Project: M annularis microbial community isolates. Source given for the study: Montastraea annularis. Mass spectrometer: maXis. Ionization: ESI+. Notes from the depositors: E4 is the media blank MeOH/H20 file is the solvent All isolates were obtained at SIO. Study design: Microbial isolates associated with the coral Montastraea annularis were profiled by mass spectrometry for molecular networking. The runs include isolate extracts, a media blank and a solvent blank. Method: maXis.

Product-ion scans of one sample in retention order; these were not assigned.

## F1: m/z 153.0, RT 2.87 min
107.0 37
111.0 31
114.0 35
116.9 23
128.0 29
128.5 36
132.0 30
134.5 56
134.9 100
135.0 34
137.1 43
139.0 41
139.1 35
141.1 6
144.0 31
152.6 39
153.0 75

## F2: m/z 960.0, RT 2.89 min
187.1 20
229.1 24
245.1 26
255.2 26
300.2 21
344.1 22
411.6 18
413.3 20
428.2 27
431.2 21
437.2 24
456.2 20
526.4 18
555.3 20
651.2 18
685.4 21
690.2 18
698.7 19
718.3 27
751.8 20
753.1 32
795.7 22
814.6 21
833.5 22
833.9 25
847.6 27
857.4 18
909.8 19
912.9 26
917.5 19
922.9 23
928.7 24
956.6 24
957.6 18
960.0 100
960.4 24

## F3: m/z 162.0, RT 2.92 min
98.0 29
101.9 28
107.0 34
108.7 18
118.7 18
118.9 11
120.9 26
126.0 34
129.0 22
133.0 22
134.0 100
134.9 33
143.0 25
144.0 16
146.0 24
148.6 30
149.1 34
153.0 32
162.1 30

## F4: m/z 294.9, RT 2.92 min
122.1 48
138.9 49
181.4 49
186.9 46
192.6 47
202.1 44
211.1 49
214.9 100
215.9 44
215.9 41
218.6 75
222.6 41
223.5 51
225.1 52
228.1 49
230.9 51
235.1 47
242.9 44
244.1 54
248.9 37
249.0 42
250.6 44
250.9 37
254.6 41
257.1 37
258.0 53
261.6 50
266.5 42
269.9 48
272.4 40
281.4 43
282.9 43
285.0 38
290.1 45
293.1 52
295.1 39

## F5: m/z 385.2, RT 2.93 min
147.1 14
154.6 14
215.0 13
242.1 18
255.5 17
262.9 15
288.0 16
293.6 23
296.9 17
297.1 17
300.5 17
306.9 14
311.9 15
314.6 18
318.9 19
321.9 21
328.9 14
329.9 15
334.1 15
334.6 15
343.9 14
344.6 14
344.9 13
345.1 13
346.9 32
348.9 20
349.6 16
359.9 14
364.9 13
366.6 15
374.1 15
377.2 15
382.7 13
383.2 15
385.2 100
385.2 13

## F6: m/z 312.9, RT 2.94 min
99.4 31
142.8 27
162.5 41
172.9 29
184.9 41
194.9 28
197.1 27
207.5 31
210.9 31
214.1 32
222.7 42
229.0 29
230.9 29
233.0 37
237.1 29
248.9 29
260.9 36
261.8 32
267.9 33
269.9 28
270.9 39
272.1 32
276.1 35
276.9 100
277.3 31
278.9 31
282.4 33
285.4 36
286.9 47
286.9 31
292.8 28
292.9 36
294.9 58
296.9 64
308.9 51
312.9 98

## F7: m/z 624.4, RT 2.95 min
156.1 33
187.4 35
222.1 29
253.2 32
346.2 29
376.2 32
377.4 38
396.9 35
403.2 29
410.2 37
430.8 51
439.4 39
472.1 34
510.9 30
529.7 40
536.2 32
537.9 33
540.3 34
550.3 33
550.9 43
557.1 30
560.3 100
561.3 40
576.2 53
577.2 30
578.0 36
593.5 31
594.2 37
605.2 40
608.3 30
612.3 39
622.0 43
622.2 66
622.3 40
624.1 38
624.2 30

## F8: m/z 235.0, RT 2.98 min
112.9 24
135.0 18
137.0 17
143.0 26
164.0 22
164.1 18
178.4 20
180.9 17
183.9 22
186.9 23
188.2 21
188.5 17
190.1 19
193.1 25
193.9 17
194.9 19
195.9 20
196.9 18
198.9 30
200.9 62
201.3 17
202.1 25
205.5 23
207.2 26
207.4 27
209.9 18
214.9 22
216.9 34
217.9 31
218.9 37
222.5 22
222.9 18
224.1 23
225.0 20
226.5 18
235.0 100

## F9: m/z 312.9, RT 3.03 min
116.4 17
123.1 19
148.0 24
212.6 20
216.1 20
223.9 20
226.1 18
231.4 22
233.9 23
234.9 21
239.9 20
251.9 26
252.4 22
254.9 21
255.9 18
256.3 17
258.9 20
262.4 19
265.4 21
268.9 18
269.9 22
276.0 19
276.9 75
277.9 27
281.1 24
285.9 23
286.9 19
288.9 21
290.9 46
294.6 20
294.9 100
295.0 21
296.0 25
311.1 20
312.9 49
313.2 19

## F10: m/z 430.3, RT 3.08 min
131.1 27
171.1 29
185.1 33
231.1 31
240.1 29
254.2 28
262.2 31
281.1 28
285.1 31
289.6 29
306.6 29
338.3 35
343.4 31
345.2 28
345.9 28
346.7 34
359.9 31
362.1 28
362.7 33
365.3 32
365.8 31
368.6 26
376.2 29
381.7 29
389.1 34
392.6 31
398.4 33
404.9 31
406.1 29
409.9 32
412.2 31
412.3 97
413.3 36
420.2 30
428.3 28
430.3 100

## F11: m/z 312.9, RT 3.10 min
133.1 28
171.1 30
172.9 23
174.3 30
174.9 25
177.0 31
178.4 24
185.9 23
216.9 36
223.1 24
223.9 39
224.0 29
227.5 24
232.9 24
235.0 23
240.1 25
240.2 23
241.9 27
242.9 26
244.4 32
255.4 36
262.7 35
263.9 24
265.1 27
274.9 25
276.9 26
276.9 76
283.4 26
288.9 25
290.9 25
292.9 28
294.9 100
299.9 29
302.2 40
307.4 27
312.9 98

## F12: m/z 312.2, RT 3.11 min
110.1 26
130.1 29
156.4 25
175.0 35
181.1 25
204.9 28
219.1 25
230.9 26
239.1 22
243.1 22
245.1 31
248.9 27
249.0 23
250.1 23
252.2 36
258.9 25
258.9 28
260.9 30
263.9 22
268.9 27
268.9 23
275.3 22
276.9 55
279.0 25
283.9 28
291.9 38
293.4 31
293.9 27
294.9 100
295.0 25
295.2 25
295.9 36
296.9 25
300.9 32
301.4 29
308.9 23

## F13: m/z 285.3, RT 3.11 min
95.5 49
148.0 42
159.6 32
173.2 36
176.8 37
189.0 35
198.9 42
199.9 36
203.9 47
214.1 34
214.9 37
215.9 45
216.9 38
224.9 47
230.9 50
235.0 35
235.6 49
238.3 45
240.1 34
240.9 43
246.9 36
249.1 36
251.9 34
252.4 35
252.9 36
253.0 36
253.4 40
260.9 69
261.4 36
265.1 51
268.1 45
268.9 41
269.7 45
269.9 100
270.4 48
274.1 43

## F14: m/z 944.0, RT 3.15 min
137.8 9
183.2 32
276.2 22
374.2 32
544.3 8
557.3 33
591.9 27
775.5 22
785.9 14
803.4 16
818.7 13
854.5 17
879.3 17
882.4 3
890.6 26
897.4 28
898.7 16
912.1 24
913.3 24
930.1 14
940.0 10
944.0 100
944.1 22

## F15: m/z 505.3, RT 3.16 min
186.1 22
194.9 29
247.1 19
291.9 24
300.6 29
315.2 19
322.4 23
351.9 25
354.9 20
360.9 20
362.0 19
368.9 21
369.4 22
379.9 19
389.3 19
403.8 29
404.4 19
408.8 19
408.8 22
409.8 25
410.1 23
431.8 19
440.9 20
445.4 24
452.8 23
454.8 22
457.5 30
457.6 20
458.1 21
461.5 27
467.3 21
471.3 24
479.1 25
488.2 24
491.8 24
505.3 100

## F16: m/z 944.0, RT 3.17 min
113.1 15
228.1 19
230.8 9
379.1 11
621.2 20
624.2 15
624.3 18
683.7 14
686.4 15
697.7 22
705.5 18
726.7 12
730.2 12
738.7 13
740.2 16
749.1 10
767.3 13
775.1 27
777.7 16
784.6 14
800.6 10
804.2 13
813.5 12
820.7 18
822.2 20
831.0 18
838.1 18
845.0 12
852.7 10
855.1 16
855.3 19
855.6 20
873.1 16
904.0 11
913.5 11
944.0 100

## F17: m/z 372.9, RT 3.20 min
107.3 33
157.1 28
191.9 35
202.1 28
227.1 37
263.9 37
264.9 33
272.9 28
274.9 37
292.9 29
301.0 28
306.8 29
313.4 29
318.9 29
319.9 30
321.9 29
322.9 29
331.4 44
331.6 37
331.9 29
334.9 32
336.8 28
336.9 29
336.9 26
345.9 33
346.9 28
349.2 27
350.0 28
352.2 36
353.9 28
354.9 100
355.8 36
355.9 60
356.9 27
357.1 47
372.9 54

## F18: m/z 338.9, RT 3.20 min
99.6 43
203.5 42
212.9 41
232.9 42
248.9 50
251.1 44
263.4 41
278.9 42
278.9 49
280.9 59
287.9 45
290.4 63
290.9 100
292.9 40
293.9 44
294.9 47
296.0 52
296.9 78
299.9 54
302.9 51
303.4 49
311.2 43
311.9 40
313.2 40
314.9 39
319.9 77
322.6 48
322.9 45
325.2 41
331.2 41
331.9 43
336.0 39
336.9 42
337.1 55
338.9 43
339.1 40

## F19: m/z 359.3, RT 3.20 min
113.1 82
141.1 63
193.9 73
214.9 100
247.1 58
254.9 59
262.9 77
269.9 60
271.9 64
272.4 84
272.9 58
274.9 56
279.2 81
279.9 58
280.4 67
288.9 59
290.9 86
296.9 58
300.9 56
302.4 75
303.0 73
306.9 78
317.2 58
318.9 62
318.9 78
320.2 60
320.9 67
321.9 62
330.4 74
331.9 82
331.9 58
337.8 73
340.0 59
342.0 62
344.4 60
359.3 77

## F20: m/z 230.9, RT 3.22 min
103.9 36
134.9 40
158.9 37
164.9 40
165.4 33
167.0 41
172.1 35
174.6 34
178.6 44
186.9 33
188.9 31
191.9 45
192.0 37
192.4 35
193.0 32
194.6 40
194.9 29
196.5 41
197.1 56
200.9 74
201.4 33
202.9 36
204.6 43
208.4 40
209.0 29
210.3 45
212.9 34
212.9 39
221.9 35
225.6 31
227.5 40
228.1 51
229.1 50
229.1 100
230.9 66
231.1 42

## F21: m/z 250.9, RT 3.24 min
109.8 15
113.1 20
131.1 21
159.3 18
173.9 20
175.0 20
177.1 16
178.9 16
182.9 22
189.1 20
191.9 18
197.9 18
198.9 21
199.0 16
200.1 15
200.1 17
200.9 17
201.0 23
202.9 15
203.9 15
206.7 15
206.9 22
208.0 16
208.9 18
208.9 15
212.9 19
214.9 19
214.9 19
216.9 79
217.0 20
227.0 16
229.9 15
233.1 22
235.0 100
249.2 18
251.1 17

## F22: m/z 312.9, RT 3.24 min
115.5 32
158.9 31
180.2 33
214.9 31
219.9 34
234.9 45
238.9 29
246.0 38
249.9 28
252.6 34
266.2 29
268.3 44
269.9 30
274.3 43
275.2 31
276.9 81
276.9 36
277.9 30
278.4 32
283.3 31
283.9 29
286.9 33
289.9 33
290.9 88
291.4 29
293.0 33
294.9 100
295.9 36
299.0 34
299.9 30
300.0 34
300.4 34
301.9 37
304.9 29
311.1 36
312.9 44

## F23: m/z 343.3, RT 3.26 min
119.5 20
123.1 16
157.3 19
184.1 13
205.1 21
214.9 14
240.2 100
241.0 21
241.2 20
256.1 17
260.9 15
264.2 15
265.9 18
273.1 15
273.9 17
275.4 15
275.9 19
278.9 15
278.9 13
280.9 15
284.9 25
284.9 28
290.9 15
300.9 14
301.5 18
301.9 16
304.9 18
305.4 16
311.9 15
312.9 17
323.2 13
329.6 17
329.9 15
331.2 19
331.9 18
343.3 16

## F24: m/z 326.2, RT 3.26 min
161.1 39
191.0 54
212.9 50
213.4 40
214.9 43
216.9 41
218.9 45
223.1 39
223.9 54
235.9 48
239.1 60
244.5 43
245.1 42
246.4 71
251.9 62
254.9 42
257.1 38
259.0 40
260.9 41
264.9 39
273.9 45
278.9 39
280.2 54
282.9 37
285.3 62
303.9 49
304.4 45
305.1 39
306.9 38
308.4 46
309.9 76
309.9 55
310.4 45
323.7 52
326.2 100
326.3 49

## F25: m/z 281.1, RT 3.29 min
133.0 19
140.1 16
165.2 16
168.0 15
170.1 15
170.9 14
201.0 14
202.0 13
203.0 14
206.6 22
212.5 15
216.1 15
219.1 15
220.4 16
223.9 17
224.0 15
224.1 15
225.1 13
228.7 17
231.0 13
233.1 34
233.6 30
234.9 16
242.1 18
242.1 100
242.6 14
248.1 15
254.1 14
255.1 15
256.4 19
260.9 17
267.9 17
269.9 17
272.6 14
272.7 16
279.0 13

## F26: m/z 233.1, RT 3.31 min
115.1 38
145.1 43
146.6 39
158.9 64
159.6 45
165.0 43
166.4 51
173.1 49
179.4 47
181.1 52
182.6 47
191.9 41
193.0 40
193.6 50
193.9 44
194.9 39
200.9 82
201.2 43
203.4 42
203.9 44
207.9 45
210.0 50
210.9 48
213.9 60
214.9 64
216.9 100
217.0 49
221.4 65
221.9 39
223.9 53
224.1 90
224.6 39
225.1 45
230.9 50
232.9 59
233.1 44

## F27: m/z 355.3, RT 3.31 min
109.0 18
129.1 21
131.1 18
142.0 21
143.1 20
145.1 23
159.1 21
172.1 18
173.1 22
183.1 19
194.9 18
199.1 21
207.2 22
209.1 21
214.2 30
232.9 19
235.9 22
245.2 27
253.9 22
269.2 21
269.6 20
282.2 21
286.4 18
292.9 21
296.9 20
304.9 21
309.7 26
310.1 19
312.9 22
315.3 19
317.2 22
327.9 18
335.1 21
335.9 21
344.4 21
355.3 100

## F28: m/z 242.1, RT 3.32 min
103.6 28
118.1 25
148.9 26
153.1 28
155.1 30
158.1 25
163.1 26
176.9 29
181.0 27
185.1 28
187.1 30
196.9 29
199.1 25
200.6 23
202.0 29
206.1 50
207.1 23
212.9 24
215.1 24
217.0 24
217.5 25
224.0 30
224.1 100
224.6 27
228.4 27
230.9 34
232.1 29
233.1 26
233.1 73
233.6 23
235.0 30
236.9 24
237.5 26
240.4 31
242.1 65
242.2 34

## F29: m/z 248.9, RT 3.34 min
114.9 40
134.1 54
146.9 40
155.9 57
158.9 32
164.0 41
167.0 36
175.0 31
176.9 32
181.6 28
181.9 43
182.9 47
183.0 32
189.1 45
191.9 100
195.1 65
195.6 45
195.9 42
202.0 35
204.5 70
210.0 67
210.5 42
210.9 50
212.9 42
213.9 58
214.9 34
215.4 50
215.5 34
216.9 48
224.3 60
227.0 46
229.0 56
230.9 42
234.9 46
244.0 37
246.5 36

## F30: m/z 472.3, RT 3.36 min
262.2 10
286.0 12
287.1 10
291.2 10
292.2 18
323.2 8
338.9 10
344.4 14
345.3 11
359.3 13
360.9 12
364.2 10
365.9 12
368.8 9
370.5 19
385.9 16
390.1 13
392.2 9
412.9 9
414.2 16
425.9 14
427.8 11
428.3 14
429.8 9
430.9 8
443.8 12
447.9 10
448.9 16
450.4 10
450.8 10
450.8 9
454.9 17
454.9 17
463.8 10
472.2 11
472.3 100

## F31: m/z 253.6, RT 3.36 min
117.4 16
122.1 18
139.0 14
154.3 14
154.9 16
164.9 15
183.9 16
186.9 15
189.1 18
194.9 15
195.1 14
198.9 21
210.9 16
213.1 15
214.9 15
215.4 14
215.9 15
216.9 36
218.9 15
222.4 14
222.5 18
224.6 15
228.5 16
230.9 33
231.4 14
232.9 20
235.0 100
235.9 31
240.4 17
241.9 34
244.6 16
249.6 15
251.1 16
251.2 14
253.6 16
254.0 24

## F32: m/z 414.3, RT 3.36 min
111.1 48
117.5 63
144.1 45
202.2 45
223.1 44
227.1 49
228.1 56
232.9 49
254.1 57
276.9 67
293.9 49
297.3 55
297.9 52
299.5 42
311.9 47
321.9 46
327.9 75
331.2 48
332.9 52
340.0 58
341.2 55
345.2 46
353.6 59
355.2 44
356.4 47
360.5 47
360.9 46
366.6 46
379.4 44
379.5 56
379.9 52
383.0 47
388.9 52
398.9 74
403.9 64
414.4 100

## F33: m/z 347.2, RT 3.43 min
225.9 19
231.1 19
236.9 15
242.9 20
247.9 13
254.9 18
265.9 13
268.9 17
269.2 15
269.9 15
271.9 20
273.1 20
280.9 14
281.9 24
283.0 18
290.9 43
291.4 13
292.5 16
294.4 18
303.9 18
303.9 17
305.1 15
306.6 21
306.9 15
309.8 12
313.4 21
320.9 15
320.9 18
324.1 14
331.9 18
332.4 16
332.9 17
338.9 21
345.2 14
347.2 100
347.3 16

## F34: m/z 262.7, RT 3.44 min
100.2 14
107.1 13
149.1 13
160.6 13
169.1 15
169.5 14
171.0 13
177.6 14
181.0 20
187.4 15
188.6 14
194.6 15
200.0 13
203.6 17
215.9 12
219.1 16
221.9 15
223.0 15
226.6 16
228.9 14
235.6 20
235.9 15
237.9 16
240.6 15
244.6 41
244.7 12
245.1 19
245.6 18
248.9 15
251.9 12
253.6 100
254.1 14
254.1 23
257.4 18
262.6 14
263.0 20

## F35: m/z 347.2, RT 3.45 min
151.1 25
166.1 19
172.4 16
180.6 12
203.1 15
232.8 13
234.3 10
245.9 25
256.9 16
264.9 14
267.0 20
274.4 24
284.9 13
290.6 22
290.9 27
291.0 14
294.9 15
295.9 21
300.9 18
300.9 9
301.9 16
304.2 17
304.9 22
311.4 21
314.2 18
315.3 19
316.9 22
317.2 19
317.6 21
320.9 19
320.9 15
321.9 28
325.2 20
343.1 14
345.1 12
347.2 100

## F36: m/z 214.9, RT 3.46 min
126.0 36
128.0 40
141.0 41
146.9 41
153.0 44
155.9 54
156.0 53
156.9 40
159.1 55
164.1 43
165.6 50
171.1 40
172.2 39
173.0 33
173.1 40
174.0 42
174.1 57
180.5 42
181.0 42
182.9 88
183.4 48
183.6 50
191.9 39
193.0 55
193.0 41
194.9 32
194.9 36
196.9 31
196.9 47
200.9 100
201.6 34
203.0 32
203.5 32
205.5 47
209.9 50
215.1 44

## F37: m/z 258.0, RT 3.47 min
125.2 20
149.0 22
149.1 23
152.9 26
160.1 22
178.9 24
184.5 28
194.9 27
197.0 24
199.9 20
201.4 31
205.4 29
212.5 24
213.2 25
213.9 23
214.9 48
216.9 71
218.0 20
218.9 21
219.9 25
230.9 47
232.9 21
233.6 21
234.9 100
235.0 25
235.9 25
236.9 24
241.9 20
242.7 25
246.4 22
248.9 22
251.0 23
252.1 25
253.0 34
257.8 24
258.0 39

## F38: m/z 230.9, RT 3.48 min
125.0 63
126.1 51
146.9 61
155.9 62
157.0 48
158.9 62
168.9 37
171.1 47
173.9 60
175.1 53
178.1 85
185.0 55
190.9 34
191.9 59
192.0 40
192.4 59
193.5 46
194.0 45
194.4 52
194.9 65
194.9 40
196.5 52
197.0 57
200.4 52
200.9 100
203.1 51
208.4 42
209.0 49
210.0 45
212.9 79
213.9 53
223.9 42
229.1 37
229.1 88
230.9 41
230.9 39

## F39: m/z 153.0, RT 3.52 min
107.0 25
107.5 42
114.0 8
114.5 36
116.9 28
120.5 26
123.0 33
131.6 38
134.9 100
136.9 31
137.1 13
138.2 13
144.0 21
146.0 32
151.1 30
153.0 58

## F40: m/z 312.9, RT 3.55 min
130.9 26
186.9 24
194.0 29
204.9 25
211.2 28
212.9 30
215.9 38
226.4 30
230.9 24
233.9 34
238.9 29
240.0 24
243.9 27
248.9 30
252.1 27
257.7 24
258.9 33
260.9 28
260.9 26
261.9 30
262.6 30
269.4 38
272.0 30
276.9 42
277.9 52
278.9 49
289.4 27
290.9 30
292.9 26
294.9 100
296.5 26
296.9 51
297.9 27
298.6 30
307.9 32
312.9 68
